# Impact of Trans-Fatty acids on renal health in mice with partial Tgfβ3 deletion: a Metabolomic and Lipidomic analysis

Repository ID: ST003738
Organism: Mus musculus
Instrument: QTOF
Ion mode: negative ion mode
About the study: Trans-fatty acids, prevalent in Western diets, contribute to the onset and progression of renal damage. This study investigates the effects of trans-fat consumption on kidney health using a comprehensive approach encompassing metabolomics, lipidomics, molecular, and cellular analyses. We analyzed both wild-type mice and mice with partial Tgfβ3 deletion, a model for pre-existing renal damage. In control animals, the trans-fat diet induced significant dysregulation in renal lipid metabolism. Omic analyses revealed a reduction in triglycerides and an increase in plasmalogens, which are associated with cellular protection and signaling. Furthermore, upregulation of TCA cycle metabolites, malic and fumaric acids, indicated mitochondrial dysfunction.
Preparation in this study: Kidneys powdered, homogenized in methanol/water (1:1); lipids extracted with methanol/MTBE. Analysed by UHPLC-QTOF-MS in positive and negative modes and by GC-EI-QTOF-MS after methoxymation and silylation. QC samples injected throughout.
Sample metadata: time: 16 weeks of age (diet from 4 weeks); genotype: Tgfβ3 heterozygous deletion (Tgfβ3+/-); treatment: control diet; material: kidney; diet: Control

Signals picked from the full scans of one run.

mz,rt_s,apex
374.986,1875,9.7e2
174.878,1876,1.7e3
247.928,1877,1.5e3
162.932,1877,1.5e3
231.935,1877,1.3e3
1040.940,1877,1.2e3
146.987,1877,1.1e3
217.861,1878,2.4e3
289.932,1878,1.3e3
385.981,1878,1.3e3
155.915,1878,1.1e3
490.976,1878,9.5e2
294.886,1879,9.6e2
91.922,1880,3.5e3
190.977,1880,1.1e3
216.866,1881,1.5e3
308.862,1881,9.9e2
113.951,1882,1.3e3
528.971,1882,1.1e3
204.984,1883,3.4e3
1038.926,1883,1.6e3
305.913,1883,1.0e3
296.990,1884,1.3e3
145.896,1884,1.1e3
522.967,1884,1.1e3
129.867,1884,1.1e3
180.914,1885,1.5e3
116.929,1885,1.0e3
324.891,1885,9.6e2
164.979,1886,1.4e3
322.889,1886,1.1e3
439.903,1886,1.0e3
247.889,1886,1.0e3
262.863,1887,1.9e3
191.949,1887,1.8e3
151.899,1888,1.7e3
203.942,1888,1.0e3
91.023,1889,1.0e3
152.902,1889,9.8e2
184.919,1890,1.1e3
337.205,1890,1.0e3
306.859,1891,2.6e3
129.880,1891,1.6e3
206.921,1891,1.2e3
1265.979,1891,1.2e3
138.980,1892,1.0e3
116.999,1893,3.1e3
295.988,1893,1.3e3
130.889,1893,1.2e3
563.961,1893,1.1e3
329.960,1893,9.8e2
173.871,1894,2.1e3
92.902,1894,1.1e3
590.970,1895,1.8e3
219.932,1895,1.6e3
322.977,1895,1.2e3
470.843,1895,1.1e3
289.931,1896,1.3e3
456.864,1896,9.6e2
439.911,1897,1.4e3
151.901,1897,1.2e3
372.974,1897,1.2e3
446.905,1897,1.1e3
190.999,1897,1.0e3
524.972,1897,1.0e3
379.959,1897,1.0e3
95.953,1898,1.0e3
365.889,1898,9.9e2
294.886,1898,9.7e2
191.947,1899,1.7e3
157.933,1899,1.2e3
152.900,1899,1.0e3
222.950,1900,1.0e3
338.874,1901,2.8e3
200.988,1901,1.2e3
143.937,1902,1.4e3
119.943,1902,1.0e3
245.988,1902,9.8e2
160.989,1903,3.0e3
138.907,1903,1.5e3
247.928,1903,1.1e3
336.872,1903,1.1e3
165.937,1903,1.1e3
321.892,1903,1.1e3
116.898,1903,9.9e2
91.022,1903,9.5e2
236.977,1904,2.9e3
218.870,1904,2.1e3
160.976,1904,1.9e3
255.009,1904,1.7e3
163.928,1904,1.4e3
374.955,1904,1.1e3
108.990,1904,1.0e3
312.979,1904,1.0e3
186.980,1905,3.0e3
329.029,1905,2.3e3
254.936,1905,1.7e3
286.973,1905,1.6e3
540.973,1905,1.3e3
344.879,1905,1.1e3
366.905,1905,1.1e3
392.882,1906,1.7e3
442.834,1906,1.2e3
129.868,1906,1.0e3
612.955,1907,3.9e3
152.979,1907,1.7e3
412.967,1908,3.6e3
219.967,1908,1.4e3
462.964,1910,4.2e3
123.005,1910,2.3e3
158.939,1910,1.4e3
488.965,1910,1.2e3
176.998,1910,1.0e3
209.927,1911,1.4e3
322.889,1911,1.0e3
216.966,1911,1.0e3
513.964,1911,9.8e2
362.970,1912,2.5e3
245.988,1912,1.0e3
444.905,1912,9.5e2
336.971,1913,1.2e3
116.986,1913,1.1e3
446.905,1914,1.1e3
152.994,1914,9.4e2
207.920,1915,1.1e3
157.935,1921,1.0e3
153.016,1927,9.6e2
187.947,1928,1.2e3
219.950,1928,1.1e3
588.895,1929,1.2e3
1095.930,1929,9.6e2
376.927,1929,9.5e2
539.900,1930,1.4e3
213.015,1930,9.6e2
155.915,1931,1.1e3
212.980,1931,1.1e3
529.869,1931,9.9e2
444.903,1931,9.5e2
384.935,1932,2.1e3
1024.951,1932,9.6e2
119.931,1932,9.4e2
452.922,1933,1.9e3
274.993,1933,1.2e3
160.988,1934,2.0e3
206.987,1934,1.5e3
666.836,1934,1.0e3
325.906,1935,4.1e3
520.909,1935,1.4e3
330.896,1936,1.0e3
393.894,1937,3.9e3
316.948,1937,3.3e3
139.004,1937,1.5e3
598.854,1937,1.1e3
194.924,1938,1.6e3
338.867,1938,1.3e3
656.883,1938,1.0e3
224.997,1939,1.8e3
530.868,1940,9.9e2
196.921,1940,9.4e2
328.904,1941,1.5e3
597.854,1941,1.1e3
119.941,1941,9.6e2
164.895,1942,2.5e3
396.894,1942,1.4e3
666.839,1942,9.7e2
396.899,1943,1.4e3
461.882,1943,1.3e3
805.984,1944,4.2e3
462.880,1944,1.2e3
665.842,1944,9.7e2
148.901,1945,1.9e3
352.919,1945,9.7e2
159.894,1946,3.4e3
274.988,1946,1.1e3
148.917,1946,9.7e2
806.979,1947,1.1e3
276.960,1947,1.0e3
165.979,1947,1.0e3
262.948,1947,9.5e2
330.898,1948,1.1e3
143.897,1949,2.8e3
250.145,1949,1.0e3
163.978,1949,1.0e3
398.889,1949,9.8e2
140.900,1952,2.4e3
339.859,1952,1.3e3
539.825,1952,1.2e3
675.800,1952,1.1e3
337.863,1953,1.8e3
174.908,1953,1.4e3
187.948,1954,1.5e3
173.909,1954,1.4e3
246.935,1954,9.5e2
968.004,1955,2.9e3
145.895,1955,2.3e3
403.850,1955,1.3e3
144.897,1956,3.0e3
139.892,1956,1.6e3
141.890,1956,1.2e3
538.829,1956,1.1e3
147.893,1956,1.1e3
113.951,1956,1.1e3
354.980,1956,9.5e2
146.898,1957,3.5e3
206.942,1957,2.2e3
142.896,1957,2.1e3
1194.921,1957,1.0e3
201.941,1958,3.3e3
158.893,1958,2.5e3
174.933,1958,1.7e3
172.954,1958,1.4e3
191.934,1958,1.4e3
349.905,1958,1.0e3
460.984,1958,1.0e3
424.983,1958,1.0e3
156.895,1959,3.6e3
143.961,1959,2.9e3
198.941,1959,2.8e3
336.862,1959,2.2e3
100.953,1959,2.1e3
471.837,1959,2.0e3
176.909,1959,2.0e3
231.935,1959,1.6e3
146.987,1959,1.5e3
217.953,1959,1.3e3
271.869,1959,1.3e3
304.984,1959,1.2e3
103.950,1959,1.2e3
175.958,1959,1.2e3
396.905,1959,1.1e3
374.987,1959,1.1e3
128.933,1959,1.1e3
472.836,1959,1.0e3
104.996,1960,2.9e3
170.911,1960,1.5e3
1144.925,1960,1.1e3
232.937,1960,1.0e3
324.883,1960,1.0e3
218.923,1960,9.7e2
240.925,1960,9.7e2
474.977,1960,9.6e2
129.946,1961,3.8e3
202.940,1961,3.4e3
227.071,1961,2.5e3
161.894,1961,2.5e3
93.999,1961,2.3e3
203.941,1961,2.3e3
274.994,1961,1.8e3
135.045,1961,1.7e3
173.936,1961,1.5e3
216.944,1961,1.4e3
203.973,1961,1.4e3
149.023,1961,1.0e3
560.978,1961,1.0e3
172.909,1961,9.8e2
440.909,1961,9.6e2
170.987,1962,3.4e3
144.959,1962,3.1e3
151.040,1962,2.8e3
188.947,1962,2.4e3
174.999,1962,2.4e3
200.941,1962,2.0e3
321.885,1962,2.0e3
470.840,1962,1.8e3
393.115,1962,1.5e3
239.929,1962,1.3e3
171.956,1962,1.2e3
290.984,1962,1.1e3
260.996,1962,1.1e3
96.939,1962,9.9e2
120.990,1963,2.7e3
275.900,1963,2.7e3
160.976,1963,2.4e3
289.933,1963,2.2e3
387.878,1963,2.1e3
464.825,1963,1.9e3
465.821,1963,1.6e3
322.885,1963,1.5e3
137.024,1963,1.5e3
388.875,1963,1.4e3
372.901,1963,1.3e3
166.994,1964,4.3e3
204.986,1964,3.8e3
333.077,1964,2.7e3
148.956,1964,2.5e3
206.973,1964,2.5e3
162.982,1964,2.2e3
123.005,1964,2.1e3
434.870,1964,1.9e3
216.965,1964,1.8e3
191.945,1964,1.7e3
164.979,1964,1.6e3
440.899,1964,1.6e3
294.887,1964,1.5e3
86.977,1964,1.4e3
149.004,1964,1.4e3
116.898,1964,1.2e3
293.889,1964,1.2e3
309.862,1964,1.2e3
324.889,1964,1.1e3
456.864,1964,9.8e2
118.896,1964,9.5e2
317.082,1965,4.0e3
127.871,1965,2.8e3
226.995,1965,2.3e3
307.857,1965,2.2e3
788.943,1965,2.1e3
938.933,1965,2.0e3
688.950,1965,1.7e3
61.989,1965,1.5e3
176.998,1965,1.5e3
1038.928,1965,1.4e3
605.160,1965,1.3e3
276.992,1965,1.2e3
152.995,1965,1.2e3
424.979,1965,1.2e3
481.913,1965,1.0e3
326.988,1965,9.9e2
248.936,1965,9.9e2
108.990,1965,9.4e2
99.926,1966,4.1e3
286.973,1966,2.5e3
243.989,1966,2.4e3
738.948,1966,2.1e3
338.873,1966,2.0e3
838.940,1966,2.0e3
638.955,1966,1.8e3
262.863,1966,1.4e3
962.933,1966,1.4e3
103.977,1966,1.4e3
420.841,1966,1.3e3
318.980,1966,1.3e3
439.913,1966,1.3e3
162.932,1966,1.2e3
423.124,1966,1.2e3
128.997,1966,1.2e3
211.000,1966,1.2e3
138.980,1966,1.2e3
613.957,1966,1.1e3
272.979,1966,1.1e3
162.997,1966,1.1e3
101.002,1966,1.0e3
216.866,1966,1.0e3
442.879,1966,9.8e2
292.886,1966,9.6e2
742.958,1966,9.6e2
222.983,1966,9.5e2
236.977,1967,4.1e3
290.091,1967,3.8e3
485.140,1967,3.6e3
352.855,1967,2.0e3
988.933,1967,1.7e3
218.869,1967,1.4e3
306.860,1967,1.3e3
233.945,1967,1.3e3
1090.937,1967,1.2e3
262.974,1967,1.1e3
295.986,1967,1.1e3
129.881,1967,1.0e3
173.872,1967,9.6e2
888.936,1968,2.2e3
383.982,1968,2.2e3
217.862,1968,1.6e3
862.939,1968,1.4e3
153.016,1968,1.1e3
173.870,1968,1.1e3
151.899,1968,1.0e3
353.201,1968,9.8e2
678.960,1968,9.8e2
489.912,1968,9.4e2
125.874,1969,3.7e3
1065.992,1969,3.0e3
712.949,1969,2.7e3
178.994,1969,1.9e3
1040.940,1969,1.5e3
474.972,1969,1.3e3
578.967,1969,1.2e3
654.980,1969,1.1e3
211.918,1969,1.1e3
324.991,1969,1.1e3
628.964,1969,1.1e3
924.942,1969,1.0e3
86.986,1969,1.0e3
297.153,1969,9.6e2
422.971,1970,2.0e3
812.942,1970,2.0e3
762.946,1970,2.0e3
336.971,1970,1.7e3
574.967,1970,1.4e3
195.992,1970,1.1e3
440.976,1970,9.7e2
874.944,1970,9.6e2
362.970,1971,3.8e3
524.969,1971,1.5e3
129.976,1971,1.5e3
270.981,1971,1.3e3
704.976,1971,1.1e3
804.970,1971,1.1e3
98.939,1971,1.1e3
379.961,1971,1.1e3
